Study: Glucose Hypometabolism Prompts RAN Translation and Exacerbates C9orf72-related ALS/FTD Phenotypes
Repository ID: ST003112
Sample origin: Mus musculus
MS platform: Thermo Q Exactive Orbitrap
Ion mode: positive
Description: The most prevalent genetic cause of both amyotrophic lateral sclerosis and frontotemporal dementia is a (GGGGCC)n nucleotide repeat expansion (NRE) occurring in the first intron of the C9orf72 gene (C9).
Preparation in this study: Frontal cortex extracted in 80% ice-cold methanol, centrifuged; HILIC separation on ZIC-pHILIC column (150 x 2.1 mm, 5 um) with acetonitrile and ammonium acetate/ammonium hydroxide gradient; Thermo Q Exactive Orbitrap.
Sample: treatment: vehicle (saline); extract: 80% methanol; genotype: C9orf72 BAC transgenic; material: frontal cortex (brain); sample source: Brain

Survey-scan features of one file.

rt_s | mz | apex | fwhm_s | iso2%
476 | 228.195 | 3.1e4 | 30 | -
476 | 170.117 | 2.6e4 | 20 | -
476 | 218.936 | 2.2e4 | 10 | -
478 | 112.087 | 3.0e5 | 69 | -
478 | 192.122 | 1.8e5 | 11 | -
478 | 212.127 | 1.7e5 | 29 | 15
478 | 228.097 | 8.5e4 | 10 | -
478 | 156.076 | 5.7e4 | 65 | -
478 | 141.102 | 5.1e4 | 28 | -
478 | 228.083 | 4.3e4 | 10 | -
478 | 230.033 | 2.3e4 | 12 | -
478 | 142.049 | 2.1e4 | 26 | -
479 | 132.076 | 3.7e5 | 30 | -
479 | 215.138 | 2.4e5 | 14 | -
479 | 213.123 | 2.4e5 | 43 | -
479 | 152.070 | 2.2e5 | 15 | -
479 | 206.102 | 6.4e4 | 11 | -
479 | 334.963 | 4.1e4 | 15 | -
479 | 405.198 | 3.7e4 | 23 | -
479 | 92.070 | 2.5e4 | 43 | -
479 | 186.112 | 2.4e4 | 23 | -
479 | 76.075 | 2.1e4 | 41 | -
479 | 257.099 | 2.1e4 | 31 | -
480 | 217.117 | 2.5e5 | 12 | -
480 | 275.159 | 2.7e4 | 9 | -
481 | 172.115 | 9.2e4 | 76 | -
481 | 146.165 | 8.8e4 | 49 | -
481 | 245.149 | 5.3e4 | 15 | -
481 | 279.062 | 5.2e4 | 10 | -
481 | 137.107 | 3.4e4 | 62 | -
481 | 213.159 | 2.6e4 | 57 | -
481 | 201.123 | 2.4e4 | 15 | -
481 | 242.113 | 2.3e4 | 11 | -
482 | 145.097 | 3.9e4 | 69 | -
482 | 156.101 | 3.6e4 | 16 | -
482 | 320.038 | 2.5e4 | 11 | -
482 | 327.165 | 2.5e4 | 20 | -
482 | 163.125 | 2.4e4 | 28 | -
484 | 287.116 | 1.4e5 | 11 | -
484 | 214.090 | 1.3e5 | 87 | -
484 | 167.089 | 8.6e4 | 16 | -
484 | 131.081 | 5.5e4 | 55 | -
484 | 162.050 | 4.8e4 | 11 | -
484 | 116.081 | 3.8e4 | 8 | -
484 | 252.143 | 3.8e4 | 29 | -
484 | 257.080 | 3.7e4 | 7 | -
484 | 215.102 | 3.2e4 | 19 | -
484 | 227.102 | 2.7e4 | 24 | -
484 | 158.164 | 2.7e4 | 44 | -
484 | 260.043 | 2.1e4 | 27 | -
484 | 240.108 | 2.1e4 | 13 | -
485 | 267.133 | 7.7e4 | 10 | -
485 | 184.096 | 6.3e4 | 16 | -
485 | 109.076 | 5.1e4 | 83 | -
485 | 79.989 | 4.2e4 | 39 | -
485 | 240.065 | 3.7e4 | 79 | -
485 | 176.164 | 3.7e4 | 13 | -
485 | 119.016 | 3.1e4 | 10 | -
485 | 263.084 | 2.9e4 | 7 | -
485 | 235.080 | 2.5e4 | 55 | -
485 | 149.059 | 2.3e4 | 40 | -
486 | 347.106 | 2.3e5 | 12 | -
486 | 113.071 | 1.4e5 | 25 | -
486 | 219.018 | 1.3e5 | 10 | -
486 | 137.070 | 1.3e5 | 28 | -
486 | 231.133 | 1.2e5 | 8 | -
486 | 220.070 | 9.2e4 | 10 | -
486 | 118.090 | 8.8e4 | 11 | -
486 | 146.081 | 8.2e4 | 18 | -
486 | 270.143 | 7.3e4 | 18 | -
486 | 119.083 | 6.6e4 | 10 | -
486 | 200.175 | 5.0e4 | 11 | -
486 | 276.065 | 5.0e4 | 12 | -
486 | 284.170 | 3.7e4 | 12 | -
486 | 247.078 | 3.5e4 | 15 | -
486 | 133.076 | 3.2e4 | 68 | -
486 | 290.268 | 2.9e4 | 60 | -
486 | 249.071 | 2.7e4 | 8 | -
486 | 161.070 | 2.5e4 | 86 | -
486 | 287.026 | 2.5e4 | 7 | -
486 | 182.025 | 2.4e4 | 56 | -
486 | 379.119 | 2.2e4 | 6 | -
487 | 117.067 | 2.5e5 | 10 | -
487 | 163.053 | 2.2e5 | 13 | -
487 | 327.157 | 1.7e5 | 8 | -
487 | 299.117 | 1.6e5 | 8 | -
487 | 302.206 | 1.4e5 | 11 | -
487 | 255.064 | 1.4e5 | 11 | -
487 | 205.118 | 8.3e4 | 10 | -
487 | 399.161 | 7.7e4 | 10 | -
487 | 271.052 | 7.6e4 | 11 | -
487 | 245.160 | 6.7e4 | 10 | -
487 | 194.047 | 5.5e4 | 8 | -
487 | 221.016 | 5.3e4 | 8 | -
487 | 207.077 | 5.2e4 | 12 | -
487 | 285.094 | 4.7e4 | 8 | -
487 | 139.086 | 4.6e4 | 60 | -
487 | 186.087 | 3.8e4 | 11 | -
487 | 127.050 | 3.8e4 | 66 | -
487 | 239.087 | 3.8e4 | 13 | -
